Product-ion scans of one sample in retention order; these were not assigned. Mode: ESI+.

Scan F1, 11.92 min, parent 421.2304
146.9786 / 57
149.0242 / 5
202.8823 / 6
203.0462 / 20
217.0838 / 7
221.0201 / 10
221.0524 / 54
311.1486 / 5
321.0543 / 6
321.1389 / 100
322.1340 / 12
377.2000 / 6

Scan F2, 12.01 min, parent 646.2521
134.0249 / 5
175.0336 / 4
226.9521 / 8
264.2717 / 5
284.2997 / 4
306.9171 / 6
494.2776 / 6
508.2566 / 7
510.2104 / 21
510.2755 / 100
511.2823 / 22
512.2779 / 5
644.5142 / 5
644.6060 / 8

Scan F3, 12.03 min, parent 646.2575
135.0039 / 7
158.9604 / 4
161.0237 / 4
170.9598 / 3
226.9514 / 7
252.2565 / 3
278.2704 / 4
284.2934 / 4
494.2897 / 6
510.2769 / 100
511.1796 / 5
511.2857 / 25
512.2858 / 8
644.5794 / 9

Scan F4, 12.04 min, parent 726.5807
226.9518 / 13
252.9688 / 9
494.2854 / 7
542.4918 / 49
543.4791 / 15
544.4979 / 8
658.4662 / 7
658.6082 / 100
659.6056 / 52
660.6210 / 10
666.4758 / 19
667.4946 / 15
685.3556 / 7
685.4382 / 11

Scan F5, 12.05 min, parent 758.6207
158.9670 / 7
184.0706 / 11
216.9221 / 10
226.9525 / 20
270.9833 / 5
420.8842 / 5
421.2326 / 6
510.2757 / 6
690.4832 / 8
690.6357 / 100
691.5428 / 10
691.6333 / 52
692.6373 / 6
692.6591 / 7

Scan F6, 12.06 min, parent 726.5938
135.0087 / 8
146.9827 / 13
226.9544 / 11
542.4167 / 6
542.4886 / 39
543.4979 / 14
658.6099 / 100
659.4840 / 6
659.6196 / 38
660.5949 / 7
666.4854 / 25
667.4848 / 9
685.4382 / 8
686.4346 / 10

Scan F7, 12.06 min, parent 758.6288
135.0009 / 7
184.0746 / 20
216.9193 / 6
226.9398 / 12
226.9570 / 16
420.9085 / 5
421.2240 / 6
510.2885 / 9
688.5945 / 9
690.4755 / 7
690.5164 / 7
690.6378 / 100
691.6230 / 34
692.6230 / 6

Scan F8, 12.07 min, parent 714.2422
216.9249 / 7
226.9412 / 15
494.2780 / 14
510.2005 / 16
510.2787 / 100
511.2568 / 24
511.2908 / 36
512.2867 / 8
646.2245 / 21
646.6065 / 84
647.2539 / 16
647.5393 / 7
647.6183 / 40
711.4113 / 7

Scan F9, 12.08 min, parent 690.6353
158.9647 / 9
184.0801 / 7
200.9541 / 16
216.9257 / 35
218.9186 / 5
226.9487 / 33
294.9257 / 6
421.2002 / 6
421.2323 / 9
494.2354 / 6
510.2662 / 12
510.2966 / 11
687.4174 / 7
690.6348 / 100

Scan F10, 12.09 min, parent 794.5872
146.9854 / 18
158.9615 / 12
226.9487 / 33
270.9841 / 9
510.2607 / 11
542.4451 / 11
542.4919 / 31
543.4893 / 13
658.6080 / 100
659.5020 / 10
659.6222 / 38
660.6050 / 17
666.4803 / 29
725.5598 / 21

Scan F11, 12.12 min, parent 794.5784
146.9822 / 16
218.9253 / 8
226.9508 / 17
542.4936 / 21
543.4824 / 17
658.5135 / 10
658.6019 / 100
659.6118 / 36
660.6249 / 17
666.4893 / 57
667.4954 / 7
725.5166 / 14
725.5563 / 14
726.5560 / 10

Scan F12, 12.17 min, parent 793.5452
146.9827 / 15
184.0722 / 10
200.9532 / 10
226.9519 / 13
542.4924 / 61
543.4986 / 29
658.6138 / 43
659.6201 / 13
666.4854 / 100
667.4901 / 32
725.5585 / 66
726.5118 / 10
726.5569 / 39
727.5613 / 10

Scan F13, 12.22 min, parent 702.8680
158.9664 / 5
184.0744 / 100
185.0786 / 6
226.9520 / 47
294.9379 / 3
362.9270 / 10
430.9121 / 5

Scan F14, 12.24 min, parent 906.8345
158.9676 / 10
226.9529 / 100
227.9547 / 4
286.9907 / 3
294.9457 / 10
362.9243 / 50
430.9130 / 36
498.8997 / 10
566.8926 / 6
634.8906 / 3

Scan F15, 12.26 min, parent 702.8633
158.9658 / 7
184.0748 / 100
185.0801 / 6
226.9520 / 64
294.9413 / 5
362.9244 / 15
430.9135 / 9

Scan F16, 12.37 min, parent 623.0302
269.9333 / 8
289.9451 / 9
331.9512 / 9
351.9607 / 13
393.9748 / 36
413.9775 / 10
415.9699 / 12
455.9878 / 21
475.9974 / 13
477.9839 / 35
540.0057 / 89
541.0135 / 12
558.0128 / 32
623.0300 / 100

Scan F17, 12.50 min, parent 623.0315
289.9409 / 6
311.9443 / 6
331.9512 / 16
351.9591 / 8
393.9679 / 22
413.9777 / 16
415.9719 / 16
455.9872 / 19
475.9938 / 25
477.9920 / 45
540.0055 / 96
541.0085 / 11
558.0164 / 36
623.0315 / 100

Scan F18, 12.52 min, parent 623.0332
331.9500 / 12
351.9589 / 14
393.9698 / 24
413.9704 / 15
415.9726 / 17
455.9913 / 24
457.9831 / 10
475.9948 / 25
477.9928 / 49
478.9822 / 9
540.0060 / 100
541.0062 / 12
558.0160 / 37
623.0302 / 99

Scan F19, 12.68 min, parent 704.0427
184.0765 / 100
185.0753 / 8
298.9376 / 4
430.8338 / 4
480.7870 / 5
549.7485 / 5
584.6409 / 5
602.0273 / 11
610.8403 / 4
622.0242 / 5
643.8517 / 4
643.9114 / 8
643.9996 / 81
645.0140 / 25

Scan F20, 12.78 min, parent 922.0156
301.1389 / 60
302.1426 / 18
533.8360 / 2
593.3032 / 2
622.0261 / 2
644.0008 / 6
663.6958 / 2
685.7091 / 2
709.1971 / 2
859.5547 / 2
922.0117 / 100

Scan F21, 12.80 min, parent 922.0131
301.1396 / 55
302.1169 / 5
302.1474 / 7
349.0711 / 2
622.0317 / 4
644.0229 / 6
683.7966 / 2
868.4639 / 2
922.0134 / 100

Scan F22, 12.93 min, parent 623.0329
289.9415 / 9
331.9526 / 16
351.9583 / 12
393.9680 / 24
413.9761 / 16
415.9717 / 16
455.9863 / 19
457.9822 / 8
475.9913 / 28
477.9890 / 43
540.0041 / 100
541.0080 / 13
558.0190 / 33
623.0308 / 98

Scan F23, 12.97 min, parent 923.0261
301.1446 / 100
302.0968 / 11
302.1331 / 18
473.9433 / 8
561.2177 / 7
643.9904 / 9
677.9713 / 7
752.7748 / 8
789.9815 / 8
790.9847 / 9
923.0352 / 67

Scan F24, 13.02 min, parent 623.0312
289.9446 / 8
331.9535 / 12
351.9583 / 8
393.9701 / 24
413.9742 / 16
415.9711 / 14
455.9875 / 21
457.9829 / 8
475.9932 / 21
477.9908 / 40
540.0056 / 99
541.0073 / 12
558.0164 / 34
623.0312 / 100

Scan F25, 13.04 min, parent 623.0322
289.9448 / 7
331.9531 / 13
351.9608 / 9
393.9705 / 25
413.9776 / 14
415.9715 / 14
455.9872 / 22
457.9839 / 7
475.9955 / 22
477.9885 / 40
540.0059 / 100
541.0103 / 12
558.0171 / 31
623.0322 / 96

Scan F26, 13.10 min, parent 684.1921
149.0438 / 7
167.0637 / 7
225.0465 / 11
239.0953 / 17
355.0775 / 11
359.0305 / 29
360.0298 / 7
361.0159 / 14
429.0852 / 9
540.0098 / 17
602.0359 / 8
621.8918 / 7
622.0320 / 100
623.0414 / 13

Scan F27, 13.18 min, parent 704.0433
184.0710 / 9
403.8629 / 5
422.8223 / 5
486.8871 / 5
602.0159 / 23
643.9106 / 11
643.9612 / 28
644.0134 / 100
646.0157 / 6
685.4573 / 5

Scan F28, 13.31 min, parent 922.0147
301.0966 / 2
301.1329 / 14
302.1127 / 2
302.1454 / 5
500.7905 / 2
565.9630 / 2
565.9930 / 2
677.9310 / 1
677.9679 / 4
789.9966 / 4
791.0009 / 2
853.6608 / 1
922.0121 / 100

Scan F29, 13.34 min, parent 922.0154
301.0839 / 2
301.1401 / 18
302.1418 / 5
330.9970 / 2
370.7280 / 2
622.0344 / 3
789.9562 / 2
922.0131 / 100

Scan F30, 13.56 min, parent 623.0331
289.9452 / 6
331.9551 / 14
351.9581 / 9
393.9685 / 24
413.9786 / 15
415.9764 / 11
455.9858 / 20
457.9829 / 6
475.9913 / 21
477.9880 / 39
540.0067 / 100
541.0103 / 12
558.0171 / 33
623.0318 / 84

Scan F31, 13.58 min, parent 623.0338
289.9456 / 7
331.9546 / 12
351.9597 / 9
393.9704 / 21
413.9758 / 15
415.9709 / 16
455.9859 / 23
457.9864 / 7
475.9925 / 21
477.9901 / 37
540.0062 / 100
541.0109 / 13
558.0170 / 31
623.0316 / 93

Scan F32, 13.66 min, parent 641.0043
263.2203 / 19
346.0616 / 24
601.9509 / 24
602.0400 / 100

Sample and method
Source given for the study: animalia
MS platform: maXis
Preparation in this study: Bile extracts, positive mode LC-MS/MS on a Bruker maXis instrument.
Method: positive mode LC-MS/MS, maXis
Material: bile
Title: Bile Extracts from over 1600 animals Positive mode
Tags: Bile Acids, Animals, Bile Salts
